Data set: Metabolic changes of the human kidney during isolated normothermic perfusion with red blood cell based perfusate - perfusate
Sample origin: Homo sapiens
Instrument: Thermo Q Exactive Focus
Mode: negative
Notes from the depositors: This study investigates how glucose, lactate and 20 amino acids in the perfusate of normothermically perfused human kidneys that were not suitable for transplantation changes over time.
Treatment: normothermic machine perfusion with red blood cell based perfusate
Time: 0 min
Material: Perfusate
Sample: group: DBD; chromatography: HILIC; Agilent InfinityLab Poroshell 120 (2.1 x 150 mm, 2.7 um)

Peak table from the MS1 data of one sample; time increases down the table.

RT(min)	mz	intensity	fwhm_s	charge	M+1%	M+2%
11.37	418.030	1.3e5	10	1	16	-
11.37	96.976	1.2e5	19	-	-	-
11.37	549.166	9.6e4	12	-	-	-
11.37	566.157	7.9e4	5	1	23	-
11.37	646.185	4.4e4	12	-	-	-
11.37	792.241	3.8e4	6	-	-	-
11.38	154.062	1.4e5	27	-	-	-
11.38	539.138	4.7e4	8	-	-	-
11.38	585.163	4.5e4	10	-	-	-
11.38	173.071	4.4e4	35	-	-	-
11.38	221.066	5.3e4	19	-	-	-
11.39	110.985	7.8e4	17	-	-	-
11.40	168.990	4.0e4	14	-	-	-
11.40	316.116	9.1e4	10	-	-	-
11.40	157.005	6.6e4	196	-	-	-
11.40	125.900	4.3e4	9	-	-	-
11.40	190.035	4.1e4	10	-	-	-
11.41	791.246	6.1e4	10	-	-	-
11.41	679.122	3.3e4	13	-	-	-
11.41	371.082	1.0e5	18	-	-	-
11.43	210.991	5.9e4	17	-	-	-
11.43	119.070	5.1e4	9	-	-	-
11.44	99.006	2.6e5	107	-	-	-
11.44	214.048	6.1e4	11	-	-	-
11.44	202.035	6.5e4	19	-	-	-
11.44	196.901	3.7e4	3	-	-	-
11.45	386.049	1.4e5	10	1	14	-
11.45	156.005	1.2e5	194	-	-	-
11.46	142.996	6.3e4	33	-	-	-
11.46	96.986	3.3e4	8	-	-	-
11.47	196.976	2.6e5	11	-	-	-
11.47	76.970	4.0e4	40	-	-	-
11.47	167.983	7.6e4	37	-	-	-
11.47	427.007	7.3e4	10	-	-	-
11.47	373.064	7.2e4	10	-	-	-
11.47	225.008	4.0e4	9	-	-	-
11.47	270.931	3.8e4	9	-	-	-
11.47	147.946	3.4e4	26	-	-	-
11.48	364.055	4.3e4	27	-	-	-
11.48	431.016	3.4e4	8	-	-	-
11.48	159.077	3.4e4	4	-	-	-
11.49	290.088	1.6e5	11	-	-	-
11.49	399.094	1.2e5	19	-	-	-
11.49	560.151	6.0e4	11	-	-	-
11.49	311.085	5.8e4	9	-	-	-
11.49	245.015	5.0e4	28	-	-	-
11.49	306.082	3.4e4	10	-	-	-
11.49	398.098	3.4e4	15	-	-	-
11.49	189.004	3.2e4	21	-	-	-
11.49	388.083	4.3e4	7	-	-	-
11.50	216.853	2.5e5	2	-	-	-
11.50	271.093	1.4e5	10	-	-	-
11.50	189.088	3.9e4	10	-	-	-
11.51	561.147	2.3e5	12	-	-	-
11.51	96.944	3.2e4	5	-	-	-
11.52	111.000	6.0e4	229	-	-	-
11.52	390.064	4.9e4	9	-	-	-
11.52	176.064	4.7e4	17	-	-	-
11.52	159.077	4.1e4	4	-	-	-
11.52	210.910	5.8e4	11	-	-	-
11.52	284.919	3.7e4	8	-	-	-
11.53	217.853	6.4e4	3	-	-	-
11.53	272.876	4.4e4	7	-	-	-
11.53	576.189	4.2e4	9	-	-	-
11.54	254.913	1.7e5	5	-	-	-
11.54	274.824	1.1e5	23	-	-	-
11.54	562.150	5.3e4	10	-	-	-
11.54	275.872	5.1e4	5	-	-	-
11.54	615.173	3.3e4	31	-	-	-
11.54	274.872	2.8e5	5	-	-	-
11.54	158.993	1.6e5	13	-	-	-
11.54	272.826	1.1e5	26	-	-	-
11.54	456.084	7.8e4	9	-	-	-
11.54	162.041	5.1e4	11	-	-	-
11.54	125.900	4.1e4	5	-	-	-
11.55	195.905	1.2e5	7	-	-	-
11.55	154.014	4.3e4	18	-	-	-
11.55	294.830	3.9e4	7	-	-	-
11.55	232.998	3.1e4	11	-	-	-
11.55	95.980	8.1e4	35	-	-	-
11.55	293.027	8.0e4	9	-	-	-
11.55	198.893	6.9e4	6	-	-	-
11.55	159.965	4.7e4	9	-	-	-
11.55	192.911	4.0e4	7	-	-	-
11.55	238.918	3.7e4	4	-	-	-
11.56	197.895	2.8e5	6	1	13	-
11.56	315.041	1.5e5	46	-	-	-
11.56	216.928	8.7e4	7	-	-	-
11.56	258.877	6.3e4	4	-	-	-
11.56	119.001	4.3e4	10	-	-	-
11.56	209.030	4.1e4	14	-	-	-
11.56	464.021	3.8e4	7	-	-	-
11.56	265.147	3.2e4	9	-	-	-
11.57	292.923	9.8e4	5	-	-	-
11.57	178.951	8.7e4	6	-	-	-
11.57	178.884	7.5e4	7	-	-	-
11.57	157.087	7.2e4	28	-	-	-
11.57	246.950	7.2e4	9	-	-	-
11.57	386.039	1.1e5	6	-	-	-
11.57	384.055	4.4e4	12	-	-	-
